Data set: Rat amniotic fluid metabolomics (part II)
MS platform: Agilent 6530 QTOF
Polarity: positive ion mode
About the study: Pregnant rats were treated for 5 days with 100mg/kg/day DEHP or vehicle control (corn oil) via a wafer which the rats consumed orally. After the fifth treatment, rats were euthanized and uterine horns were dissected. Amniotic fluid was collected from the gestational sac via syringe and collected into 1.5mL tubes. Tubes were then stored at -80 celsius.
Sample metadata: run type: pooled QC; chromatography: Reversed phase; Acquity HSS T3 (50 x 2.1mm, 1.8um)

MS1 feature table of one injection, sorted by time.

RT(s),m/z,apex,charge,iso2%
546,143.032,2.3e3,-,-
547,134.040,2.0e3,-,-
552,271.116,2.3e3,-,-
555,143.035,2.0e3,-,-
556,321.095,5.2e3,1,-
556,169.032,2.3e3,-,-
556,189.548,3.4e3,2,-
557,85.044,3.1e3,-,-
562,397.162,2.6e3,-,-
562,227.124,2.1e3,-,-
565,184.994,3.7e3,-,-
568,276.128,2.5e3,-,-
568,481.262,4.8e3,1,-
568,116.029,2.3e3,-,-
569,170.990,2.2e3,-,-
572,186.994,2.0e3,-,-
573,204.106,3.2e3,-,-
573,151.037,2.4e3,-,-
575,222.960,2.2e3,-,-
577,140.068,2.1e3,-,-
581,143.033,2.8e3,-,-
582,85.043,2.9e3,-,-
582,144.985,2.2e3,-,-
587,116.985,2.5e3,-,-
594,184.993,3.7e3,-,-
595,473.197,2.4e3,-,-
596,471.198,6.7e3,-,-
598,313.200,2.3e3,-,-
598,168.985,2.1e3,-,-
600,475.326,5.8e3,1,-
601,149.004,3.0e3,-,-
603,163.133,3.5e3,-,-
604,170.989,2.1e3,-,-
604,186.994,2.1e3,-,-
607,207.160,7.9e3,1,-
607,525.290,3.8e3,1,-
613,123.058,4.1e3,-,-
614,207.160,1.1e4,1,-
614,291.113,7.2e3,1,-
614,131.107,4.7e3,-,-
614,73.065,2.9e3,-,-
615,184.994,3.6e3,-,-
619,144.985,2.1e3,-,-
621,151.037,2.5e3,-,-
622,207.159,9.4e3,-,-
622,123.057,4.3e3,-,-
622,73.066,3.8e3,-,-
623,291.113,6.0e3,1,-
623,131.107,4.8e3,-,-
626,184.992,4.1e3,-,-
627,132.102,3.1e3,-,-
630,73.066,2.2e3,-,-
630,143.032,2.5e3,-,-
630,243.077,2.0e3,-,-
632,213.160,2.6e3,-,-
639,179.105,7.2e3,1,-
639,149.060,5.8e3,-,-
639,211.100,3.0e3,-,-
640,213.110,2.1e3,-,-
641,285.096,7.0e3,1,-
642,569.315,2.4e3,1,-
642,151.036,2.1e3,-,-
642,269.139,2.0e3,-,-
643,247.094,6.2e3,1,-
645,222.960,2.2e3,-,-
646,211.095,8.3e3,1,-
646,171.102,3.7e3,1,-
646,134.548,3.3e3,-,-
647,144.986,2.1e3,-,-
647,140.985,2.1e3,-,-
649,168.984,2.3e3,-,-
650,213.110,2.5e3,-,-
655,184.992,4.9e3,-,-
659,337.106,2.0e3,-,-
659,136.040,2.0e3,-,-
660,139.967,2.0e3,-,-
663,209.097,2.9e3,-,-
663,151.040,2.5e3,-,-
666,227.126,3.5e3,-,-
668,149.004,2.8e3,-,-
668,249.112,2.8e3,1,-
669,163.040,5.3e3,-,-
671,186.992,2.5e3,-,-
673,151.036,2.6e3,-,-
674,613.804,2.4e3,-,-
675,613.554,2.3e3,2,-
680,229.142,4.5e3,1,-
681,168.985,2.5e3,-,-
684,923.013,2.5e3,-,-
693,588.412,3.0e3,1,-
693,310.204,2.7e3,-,-
693,143.032,2.5e3,-,-
693,211.099,2.4e3,-,-
695,333.149,2.3e3,1,-
697,140.990,2.0e3,-,-
697,168.985,2.7e3,-,-
701,213.066,6.1e3,-,-
701,191.085,3.4e3,-,-
702,277.047,2.8e3,1,-
703,140.993,2.2e3,-,-
705,168.986,2.2e3,-,-
711,168.985,2.8e3,-,-
712,140.068,2.2e3,-,-
714,361.140,4.5e3,1,-
714,140.988,2.4e3,-,-
716,227.127,2.7e3,-,-
722,139.966,2.4e3,-,-
730,355.130,2.4e3,-,-
734,290.144,2.2e3,-,-
736,200.025,2.0e3,-,-
742,140.994,2.2e3,-,-
748,186.991,2.8e3,-,-
750,222.960,2.7e3,-,-
753,170.990,2.3e3,-,-
754,254.174,3.6e3,-,-
754,222.146,2.9e3,-,-
754,222.148,3.0e3,-,-
755,140.988,2.1e3,-,-
758,136.041,2.2e3,-,-
761,140.994,2.2e3,-,-
763,143.032,2.7e3,-,-
767,140.989,2.2e3,-,-
772,139.967,2.4e3,-,-
772,140.989,2.2e3,-,-
774,718.864,3.9e3,2,-
774,166.087,2.2e3,-,-
776,186.991,2.8e3,-,-
780,170.989,2.5e3,-,-
781,222.962,2.1e3,-,-
781,139.968,2.1e3,-,-
784,136.042,2.0e3,-,-
787,140.994,2.5e3,-,-
787,563.197,2.3e3,1,62
788,173.977,2.2e3,-,-
789,166.086,3.0e3,-,-
791,203.104,2.2e3,1,-
792,140.986,2.2e3,-,-
793,609.328,2.6e3,2,-
793,609.075,2.1e3,2,-
793,170.990,2.1e3,-,-
802,140.988,2.2e3,-,-
803,186.990,3.0e3,-,-
805,140.994,2.4e3,-,-
807,200.025,2.3e3,-,-
809,144.984,2.5e3,-,-
811,140.994,2.6e3,-,-
812,236.073,5.5e3,-,-
812,214.092,2.0e3,-,-
812,129.028,2.0e3,-,-
813,643.658,3.0e3,3,-
813,482.996,5.7e3,2,-
813,946.010,3.4e3,2,-
814,483.245,6.4e3,-,-
817,136.042,2.0e3,-,-
818,143.996,5.6e3,-,-
818,140.989,2.4e3,-,-
822,140.989,2.3e3,-,-
824,143.032,2.4e3,-,-
825,225.112,1.1e4,1,-
825,185.117,3.7e3,-,-
826,139.966,2.5e3,-,-
827,170.989,2.1e3,-,-
828,149.004,2.9e3,-,-
829,156.989,2.0e3,-,-
830,144.985,2.5e3,-,-
831,170.991,2.0e3,-,-
833,139.966,2.7e3,-,-
835,261.111,3.0e3,1,-
838,347.161,4.5e3,1,-
838,173.977,2.4e3,-,-
839,140.988,2.3e3,-,-
840,144.982,2.5e3,-,-
841,140.068,2.4e3,-,-
841,337.108,2.0e3,-,-
841,271.152,2.0e3,-,-
842,140.984,2.2e3,-,-
843,315.135,2.3e3,1,-
846,769.072,2.4e3,3,-
849,155.107,3.2e3,1,-
850,186.990,3.1e3,-,-
850,129.025,2.2e3,-,-
850,187.133,2.7e3,-,-
851,140.994,2.6e3,-,-
851,140.963,2.1e3,-,-
853,345.207,6.1e3,1,-
853,170.988,2.3e3,-,-
854,367.190,2.3e3,1,-
855,144.984,2.7e3,-,-
856,140.995,2.5e3,-,-
859,143.032,2.4e3,-,-
860,186.989,3.0e3,-,-
862,156.989,2.1e3,-,-
864,140.985,2.3e3,-,-
864,213.146,7.1e3,-,-
866,140.994,2.7e3,-,-
867,136.036,2.0e3,-,-
869,237.162,3.1e3,-,-
870,214.180,9.3e3,1,-
872,461.149,1.0e4,1,5
872,209.118,8.4e3,-,-
872,377.196,7.1e3,1,-
872,331.206,6.9e3,1,-
872,178.565,2.1e3,-,-
872,317.137,1.0e4,1,-
872,208.076,9.8e3,2,-
872,394.222,2.4e3,1,-
872,415.149,2.0e3,-,-
873,277.145,8.0e3,1,-
875,140.990,2.9e3,-,-
877,227.164,2.1e3,-,-
878,115.111,2.7e3,-,-
879,191.164,5.3e3,-,-
879,59.050,4.2e3,-,-
879,275.118,3.0e3,-,-
881,192.140,2.8e3,-,-
881,129.026,2.1e3,-,-
881,216.196,5.5e3,1,-
881,315.121,4.1e3,1,-
881,140.995,2.4e3,-,-
882,239.178,3.1e3,-,-
883,151.036,2.8e3,-,-
883,144.986,2.6e3,-,-
886,186.989,3.2e3,-,-
887,300.278,2.1e3,-,-
887,144.982,2.5e3,-,-
888,156.991,2.0e3,-,-
890,143.031,2.4e3,-,-
891,170.992,2.2e3,-,-
892,140.993,2.9e3,-,-
894,143.033,2.4e3,-,-
894,173.976,2.3e3,-,-
895,277.144,4.4e3,-,-
896,170.988,2.1e3,-,-
896,129.026,2.1e3,-,-
897,265.146,2.5e3,-,-
898,140.990,2.5e3,-,-
898,265.142,2.5e3,1,-
899,149.009,2.3e3,-,-
899,221.150,2.1e3,-,-
900,177.056,3.7e3,-,-
900,214.918,2.0e3,-,-
902,200.025,2.6e3,-,-
902,168.016,2.2e3,-,-
904,142.967,6.6e3,-,-
904,347.185,2.9e3,1,-
904,129.028,2.1e3,-,-
905,205.016,3.1e3,-,-
905,57.071,2.5e3,-,-
905,129.025,2.1e3,-,-
906,307.086,3.6e3,1,-
906,297.168,2.1e3,-,-
906,151.558,3.4e3,-,-
906,261.083,2.3e3,-,-
907,302.106,3.5e3,-,-
907,279.202,2.6e3,-,-
909,149.006,2.7e3,-,-
910,140.990,3.0e3,-,-
910,144.984,3.0e3,-,-
910,233.116,2.6e3,-,-
912,170.990,2.4e3,-,-
912,129.029,2.0e3,-,-
913,200.027,2.2e3,-,-
915,307.092,2.5e3,1,-
916,254.175,2.0e3,-,-
920,261.147,3.0e3,1,-
921,165.091,7.0e3,1,-
921,278.151,6.0e3,-,-
921,179.570,5.0e3,2,-
921,300.134,3.1e3,-,-
921,277.149,6.2e3,-,-
921,363.111,3.1e3,-,-
924,140.994,2.9e3,-,-
925,200.025,2.4e3,-,-
926,317.138,2.9e3,-,-
927,369.206,9.3e3,-,-
927,347.222,8.0e3,1,-
927,315.134,3.4e3,1,-
928,173.977,2.0e3,-,-
931,299.127,8.4e3,1,-
931,214.918,2.1e3,-,-
932,265.178,4.9e3,1,-
932,149.005,2.0e3,-,-
932,129.028,2.4e3,-,-
933,140.962,2.1e3,-,-
933,273.112,2.6e3,-,-
934,168.018,2.0e3,-,-
935,168.016,2.1e3,-,-
939,315.135,4.7e3,-,-
939,337.113,3.6e3,1,-
942,222.960,2.3e3,-,-
942,140.986,2.6e3,-,-
942,173.976,2.3e3,-,-
943,129.027,2.3e3,-,-
945,337.107,2.0e3,-,-
946,261.097,2.2e3,-,-
947,247.130,2.8e3,1,-
947,388.107,2.8e3,1,-
948,149.023,9.4e3,-,-
948,347.082,7.7e3,1,-
948,143.106,5.5e3,1,-
948,174.044,5.2e3,2,-
948,394.072,2.1e3,1,-
948,161.118,2.0e3,-,-
948,161.115,2.0e3,-,-
951,226.180,1.0e4,-,-
952,142.064,2.0e3,-,-
953,168.017,2.2e3,-,-
953,245.115,1.0e4,1,-
953,223.133,5.0e3,-,-
955,149.007,2.0e3,-,-
955,277.145,2.0e3,-,-
956,140.993,3.1e3,-,-
958,225.146,3.4e3,-,-
959,223.121,5.6e3,-,-
959,247.131,5.6e3,1,-
959,143.029,2.4e3,-,-
959,140.988,2.9e3,-,-
959,149.004,2.0e3,-,-
960,182.985,9.7e3,-,-
961,143.032,2.6e3,-,-
962,97.970,5.8e3,-,-
962,140.993,2.8e3,-,-
963,173.976,2.1e3,-,-
965,265.178,3.3e3,-,-
967,168.014,2.0e3,-,-
968,186.988,3.9e3,1,-
969,161.097,5.8e3,2,-
969,266.155,2.5e3,-,-
969,211.168,2.1e3,-,-
970,268.189,5.5e3,-,-
970,133.576,2.9e3,-,-
970,193.157,2.4e3,-,-
970,477.367,2.1e3,-,-
970,312.149,4.9e3,-,-
970,298.180,2.5e3,-,-
970,140.583,2.2e3,-,-
972,183.080,2.4e3,-,-
974,132.003,5.1e3,-,-
975,140.991,3.2e3,-,-
978,170.989,2.2e3,-,-
983,151.036,2.8e3,-,-
985,96.962,4.6e3,-,-
985,441.189,2.7e3,-,-
986,129.027,2.6e3,-,-
989,409.163,8.6e3,1,-
989,140.993,3.1e3,-,-
989,140.963,2.1e3,-,-
990,156.993,2.0e3,-,-
992,289.177,2.9e3,-,-
995,224.097,4.0e3,-,-
995,271.090,2.1e3,-,-
997,329.139,3.9e3,1,-
1001,194.118,4.0e3,1,-
1001,275.162,2.3e3,-,-
1002,140.993,3.3e3,-,-
1003,343.153,3.8e3,1,-
1004,170.993,2.0e3,-,-
1004,140.989,3.6e3,-,-
1005,257.115,6.7e3,1,-
1005,156.992,2.1e3,-,-
1005,136.039,2.0e3,-,-
1006,299.162,2.4e3,1,-
1007,381.169,7.3e3,1,-
1010,186.988,4.0e3,-,-
1012,273.147,3.2e3,-,-
1012,143.030,2.9e3,-,-
1013,246.153,4.4e3,-,-
1014,245.152,5.2e3,-,-
1014,223.167,2.0e3,-,-
1015,173.976,2.2e3,-,-
1015,275.162,2.0e3,-,-
1017,350.988,3.0e3,1,38
1017,348.990,2.7e3,-,-
1020,257.169,2.1e3,-,-
1021,140.994,3.4e3,-,-
1021,391.211,2.3e3,-,-
1022,251.132,2.6e3,-,-
1023,273.111,9.6e3,1,-
1025,259.096,3.4e3,1,-
1027,222.960,2.2e3,-,-
1027,249.112,5.3e3,-,-
1029,228.137,5.6e3,-,-
1029,206.154,3.8e3,-,-
1030,302.270,3.2e3,-,-
1031,140.994,3.5e3,-,-
1031,371.185,2.9e3,-,-
1031,140.962,2.5e3,-,-
1032,139.968,3.0e3,-,-
1033,156.993,2.2e3,-,-
1035,275.163,2.3e3,-,-
1036,140.989,3.3e3,-,-
1037,826.079,2.4e3,3,-
1037,156.992,2.2e3,-,-
1037,123.004,5.1e3,-,-
1038,140.992,3.4e3,-,-
1038,271.168,3.1e3,-,-
1039,230.247,8.0e3,1,-
1039,195.584,6.1e3,-,-
1039,207.608,2.0e3,-,-
1040,376.259,3.1e3,1,-
